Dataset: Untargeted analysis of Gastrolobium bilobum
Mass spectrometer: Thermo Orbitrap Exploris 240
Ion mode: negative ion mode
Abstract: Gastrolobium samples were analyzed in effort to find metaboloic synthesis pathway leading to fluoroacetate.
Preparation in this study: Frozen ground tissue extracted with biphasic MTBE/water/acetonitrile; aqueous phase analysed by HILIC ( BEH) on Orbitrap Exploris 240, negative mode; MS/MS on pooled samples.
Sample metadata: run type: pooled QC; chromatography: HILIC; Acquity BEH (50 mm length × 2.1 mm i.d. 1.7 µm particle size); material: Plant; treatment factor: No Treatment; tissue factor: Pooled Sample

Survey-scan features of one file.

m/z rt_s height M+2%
183.0028 153 5.7e4 -
386.8413 153 2.3e5 -
337.8610 153 7.1e4 -
296.8773 153 5.8e4 -
89.0244 154 6.3e5 -
376.8123 154 7.7e4 -
472.8335 154 6.7e4 -
482.7890 154 5.8e4 -
326.9035 154 1.1e5 -
100.9051 154 9.3e4 -
340.8358 154 9.3e4 -
326.8301 154 2.6e5 -
182.9744 154 7.4e4 -
144.8944 154 6.6e4 -
232.7639 154 6.1e4 -
80.0016 154 6.4e4 -
288.9365 155 1.2e5 -
188.8877 155 7.3e4 -
126.8810 155 1.5e5 -
466.8164 155 1.3e5 -
138.9069 155 1.1e5 -
162.8934 155 7.0e4 -
193.0717 155 6.6e4 -
142.8967 155 9.6e4 -
227.0539 156 7.2e4 -
229.8741 156 5.7e4 -
136.9098 156 3.2e5 -
172.8678 156 3.8e5 -
128.8781 156 1.0e5 -
229.0056 156 6.2e4 -
175.9595 157 1.7e5 -
310.8577 157 6.4e4 -
108.9356 157 6.3e4 -
227.0605 157 6.2e4 -
226.9274 157 6.1e4 -
68.9960 157 1.4e5 -
178.9043 157 8.3e4 -
227.0571 157 7.6e4 -
235.9261 157 3.4e5 -
226.8011 157 5.1e4 -
100.9050 157 1.1e5 -
227.0532 157 5.1e4 -
170.8708 157 5.9e5 -
318.8909 157 6.4e4 -
182.9746 157 5.6e4 -
372.9015 158 1.6e5 -
182.8967 158 3.1e5 -
518.8316 158 1.1e5 -
502.8588 158 7.8e4 -
191.9464 158 5.3e4 -
304.9146 158 4.8e5 -
100.9049 158 7.9e4 -
160.8927 158 5.4e4 -
98.9068 159 2.2e5 -
229.0091 159 8.6e4 -
337.8764 159 5.4e4 -
285.9085 159 1.1e5 -
450.8443 159 1.8e5 -
225.8973 160 1.2e5 -
434.8715 160 1.3e5 -
178.9490 160 1.0e5 -
187.8887 160 7.8e4 -
440.8885 160 6.3e4 -
146.9614 160 1.6e5 -
176.9603 160 6.5e4 -
91.0116 160 6.0e4 -
168.8755 160 5.5e4 -
229.0056 160 5.2e4 -
192.8902 160 5.2e4 -
173.9261 161 5.1e4 -
242.9435 161 2.9e5 -
128.9596 161 5.7e4 -
100.9050 161 8.1e4 -
75.0087 162 1.7e5 -
155.8742 162 7.0e4 -
80.0016 162 5.4e4 -
320.8864 162 6.1e5 -
68.9960 162 1.4e5 -
310.9310 162 8.7e4 -
129.9758 163 8.5e4 -
82.9719 163 5.2e4 -
321.8891 163 5.9e4 -
180.8620 163 6.2e4 -
227.0550 163 7.5e4 -
182.9748 164 5.9e4 -
207.9311 164 5.2e4 -
275.8798 164 7.2e4 -
100.9050 164 7.9e4 -
239.9032 164 6.5e4 -
388.8739 164 2.0e5 -
164.8361 164 6.0e4 -
229.0056 164 7.2e4 -
456.8614 165 6.9e4 -
224.8034 165 6.1e4 -
182.9778 165 1.8e5 -
79.0176 166 5.1e4 -
68.9960 166 1.6e5 -
100.9051 166 7.2e4 -
248.8870 166 7.3e4 -
178.8651 166 5.8e4 -
204.0854 167 7.5e4 -
227.0535 167 6.1e4 -
87.0087 167 1.3e5 -
68.0016 167 1.2e5 -
335.8910 167 6.1e4 -
534.8042 168 9.5e4 -
66.0098 169 9.7e4 -
100.9050 169 7.3e4 -
182.9731 169 5.5e4 -
89.0244 170 6.1e5 -
227.0598 170 7.6e4 -
394.8908 170 5.1e4 -
100.9048 170 6.7e4 -
89.0244 170 6.4e5 -
68.9960 171 1.4e5 -
100.9050 171 6.4e4 -
192.8899 171 5.3e4 -
231.9552 171 5.2e4 -
182.9748 171 6.9e4 -
191.0198 172 1.2e5 -
227.0577 172 7.4e4 -
100.9050 172 6.0e4 -
68.9960 173 1.3e5 -
91.0111 173 8.0e4 -
75.0087 173 2.1e5 -
289.9368 173 1.1e5 -
334.8635 173 1.0e5 -
182.9747 173 5.9e4 -
191.9284 173 5.9e4 -
308.8638 173 1.0e5 -
179.9812 173 7.8e4 -
100.9051 174 7.2e4 -
227.0610 175 7.3e4 -
229.0056 175 8.1e4 -
316.8012 175 7.8e4 -
307.8559 176 7.1e4 -
208.9770 176 7.1e4 -
181.9768 176 1.5e5 -
210.9497 176 1.1e5 -
100.9046 176 7.2e4 -
136.9837 176 5.7e4 -
154.9742 176 5.5e5 -
152.9785 177 3.0e5 -
306.9375 177 2.5e5 -
87.0087 177 1.6e5 -
100.9050 177 8.1e4 -
68.0016 177 1.5e5 -
353.8489 177 9.7e4 -
227.0601 177 8.1e4 -
161.8846 177 7.2e4 -
146.0346 177 7.0e4 -
184.9504 177 9.9e4 -
231.9552 177 8.6e4 -
128.9596 177 6.6e4 -
280.9383 177 1.4e5 -
394.8908 177 6.7e4 -
207.9761 177 1.8e5 -
207.9311 177 8.1e4 -
240.0806 177 6.6e4 -
258.9593 177 6.3e4 -
328.8271 177 9.6e4 -
98.9068 178 1.8e5 -
366.9845 178 1.5e5 -
476.7760 178 6.3e4 -
307.9370 178 5.2e4 -
184.9928 178 1.7e5 -
224.9087 178 1.5e5 -
257.9553 178 1.1e5 -
227.0563 178 9.7e4 -
80.0016 178 5.3e4 -
232.9521 178 1.0e5 -
159.8868 178 9.9e4 -
482.7889 178 7.4e4 -
144.8944 178 6.7e4 -
128.9749 178 6.5e4 -
196.8943 178 5.3e4 -
304.9140 178 5.2e4 -
188.9330 179 1.8e5 -
227.0606 179 7.8e4 -
346.9784 179 2.0e5 -
166.9937 179 1.5e5 -
182.9801 179 2.1e5 -
229.9974 180 6.6e5 -
344.9790 180 6.8e4 -
204.9565 180 2.3e5 -
68.9960 180 2.0e5 -
307.8560 180 5.9e4 -
182.9971 180 2.2e5 -
258.9514 180 1.5e5 -
153.9000 180 1.1e5 -
100.9051 180 7.5e4 -
182.9992 180 2.2e5 -
144.9433 180 8.9e4 -
212.8817 180 6.3e4 -
128.9596 180 5.2e4 -
210.8841 181 1.1e5 -
182.9743 181 7.0e4 -
340.8357 181 8.4e4 -
183.0028 181 8.3e4 -
75.0087 181 2.5e5 -
214.8799 181 1.1e5 -
316.8012 181 5.1e4 -
227.0574 181 8.9e4 -
234.7613 182 6.5e4 -
100.9048 182 6.7e4 -
387.8422 182 6.0e4 -
178.9575 182 5.5e4 -
224.8035 182 8.0e4 -
226.8013 182 6.4e4 -
386.8412 182 2.6e5 -
240.0807 182 5.8e4 -
68.9960 182 1.8e5 -
128.9596 182 5.2e4 -
232.7639 183 7.9e4 -
248.8870 183 6.9e4 -
275.9061 183 5.1e4 -
404.8462 183 1.3e5 -
189.8581 183 2.3e5 -
87.0087 183 1.6e5 -
170.8333 183 7.2e4 -
174.8649 183 8.0e4 -
244.9854 184 9.4e4 -
220.9625 184 5.1e4 -
168.8363 184 5.3e4 -
126.8810 184 1.4e5 -
229.0056 184 8.4e4 -
187.8610 184 3.2e5 -
100.9050 184 5.8e4 -
163.0248 185 9.0e4 -
146.0346 185 7.2e4 -
227.0595 185 8.2e4 -
196.8943 185 7.1e4 -
376.8123 185 6.4e4 -
264.8819 186 5.9e4 -
472.8335 186 1.5e5 -
191.9322 186 5.7e4 -
190.8425 186 5.7e4 -
308.8633 186 5.4e4 -
210.9836 186 1.3e5 -
183.0028 186 6.3e4 -
408.8231 186 7.4e4 -
82.9719 186 5.1e4 -
456.8614 187 6.5e4 -
91.0097 187 7.7e4 -
258.9159 188 3.7e5 -
138.8602 189 7.2e4 -
332.8695 189 5.4e4 -
378.9183 189 5.8e4 -
540.8208 189 5.8e4 -
182.9746 189 8.1e4 -
183.0029 190 6.7e4 -
162.8391 190 2.9e5 -
326.9034 191 3.1e5 -
164.8362 191 1.2e5 -
182.9746 191 5.8e4 -
227.0548 191 7.4e4 -
68.9960 192 1.7e5 -
229.0057 192 5.4e4 -
229.0090 192 8.0e4 -
310.9310 193 9.1e4 -
160.8420 194 2.7e5 -
394.8907 194 2.0e5 -
227.0572 194 6.9e4 -
229.0057 194 5.9e4 -
93.0079 195 5.5e5 -
343.8935 195 5.2e4 -
182.9781 195 1.5e5 -
240.8708 195 5.3e4 -
68.9959 195 1.5e5 -
462.8783 196 7.2e4 -
182.9803 196 1.2e5 -
68.9959 196 1.3e5 -
318.8721 196 5.1e4 -
227.0592 196 7.3e4 -
316.8746 196 7.1e4 -
157.8719 196 6.5e4 -
68.0016 198 1.2e5 -
275.9061 198 6.4e4 -
89.0244 198 6.5e5 -
155.8742 198 1.0e5 -
68.9959 198 1.3e5 -
80.0016 198 5.4e4 -
276.0337 198 5.3e4 -
101.9809 199 6.1e4 -
113.9889 199 1.5e5 -
164.9570 200 6.7e4 -
384.9355 200 6.6e4 -
68.9958 200 1.4e5 -
248.9605 200 2.6e5 -
89.0244 201 6.5e5 -
129.9758 201 2.5e5 -
316.9480 201 1.7e5 -
68.9959 201 1.3e5 -
168.9894 201 6.7e4 -
132.8678 201 5.9e5 -
190.8884 201 5.3e4 -
227.0575 201 6.1e4 -
384.8619 202 6.9e4 -
227.0543 202 5.4e4 -
68.9958 203 1.3e5 -
194.9887 203 5.1e4 -
144.9234 203 4.1e5 -
170.8333 203 9.6e4 -
247.9600 203 1.3e5 -
100.9336 203 4.7e5 -
68.9958 203 1.2e5 -
306.9192 203 6.2e4 -
238.9318 204 6.5e4 -
197.9631 205 4.6e5 -
116.9285 206 5.0e5 -
101.9414 206 6.2e4 -
119.9470 206 1.0e5 -
168.8363 206 5.9e4 -
171.9469 206 1.9e5 -
223.9086 206 7.9e4 -
396.8912 206 6.0e4 -
172.8305 206 5.4e4 -
173.9262 207 3.7e5 -
214.8798 207 6.5e4 -
129.9364 207 2.0e5 -
273.8912 207 6.6e4 -
102.9568 207 1.1e5 -
265.9506 207 5.1e4 -
177.9031 208 9.8e4 -
262.9117 208 5.2e4 -
215.8767 208 1.2e5 -
194.9058 208 3.8e5 -
196.9019 208 6.1e4 -
252.9034 208 6.2e4 -
93.0079 209 4.3e5 -
195.9058 209 6.8e4 -
213.8798 209 2.6e5 -
66.0098 209 1.0e5 -
367.9065 209 5.1e4 -
101.9337 210 4.3e5 -
174.9262 210 6.3e4 -
227.0605 210 5.1e4 -
99.9258 210 1.1e5 -
134.8946 210 5.3e5 -
68.0016 211 1.2e5 -
328.9039 211 1.1e5 -
227.0581 211 5.4e4 -
167.8367 211 2.8e5 -
171.8315 211 1.9e5 -
169.8340 211 3.5e5 -
160.9355 212 7.7e4 -
101.9337 212 6.0e5 -
173.8288 212 5.7e4 -
145.9236 212 5.7e5 -
201.9061 212 2.8e5 -
184.9159 212 8.2e4 -
146.9659 212 6.1e5 -
101.9337 212 6.2e5 -
191.8580 212 5.2e4 -
221.9029 213 5.6e4 -
174.8872 213 6.0e4 -
119.9243 213 5.3e4 -
257.8192 213 1.8e5 -
260.9163 213 1.5e5 -
243.8993 213 5.9e5 -
259.8162 213 7.6e4 -
189.8615 213 5.8e4 -
245.8948 214 2.6e5 -
80.9748 214 7.9e4 -
256.8463 214 1.1e5 -
229.9010 214 2.8e5 -
218.8765 214 9.6e4 -
216.8804 214 1.6e5 -
194.8556 214 1.5e5 -
68.9958 214 8.2e4 -
96.0203 214 5.2e4 -
196.8532 215 1.4e5 -
185.9112 215 7.6e4 -
198.8507 215 6.0e4 -
199.8050 216 8.3e4 -
93.0079 216 3.6e5 -
227.0539 216 5.1e4 -
197.8080 216 1.6e5 -
195.8109 216 1.4e5 -
68.9958 217 8.0e4 -
130.9396 217 5.3e4 -
343.8353 218 5.1e4 -
144.9309 218 5.3e4 -
208.8250 218 6.1e4 -
227.0601 218 5.4e4 -
93.0079 219 3.6e5 -
236.8301 219 5.5e4 -
115.9207 219 4.1e5 -
68.9958 220 7.8e4 -
130.9396 220 7.5e4 -
79.0176 221 5.2e4 -
93.0079 221 3.5e5 -
98.9391 221 4.3e5 -
223.8724 221 5.3e4 -
98.9391 223 4.3e5 -
66.0098 224 9.7e4 -
240.0805 224 5.1e4 -
130.9397 224 7.9e4 -
68.9958 224 7.6e4 -
227.0576 224 6.0e4 -
80.0016 224 5.3e4 -
396.8527 226 6.2e4 -
99.9259 226 1.2e5 -
136.8917 226 4.0e5 -
98.9391 227 4.6e5 -
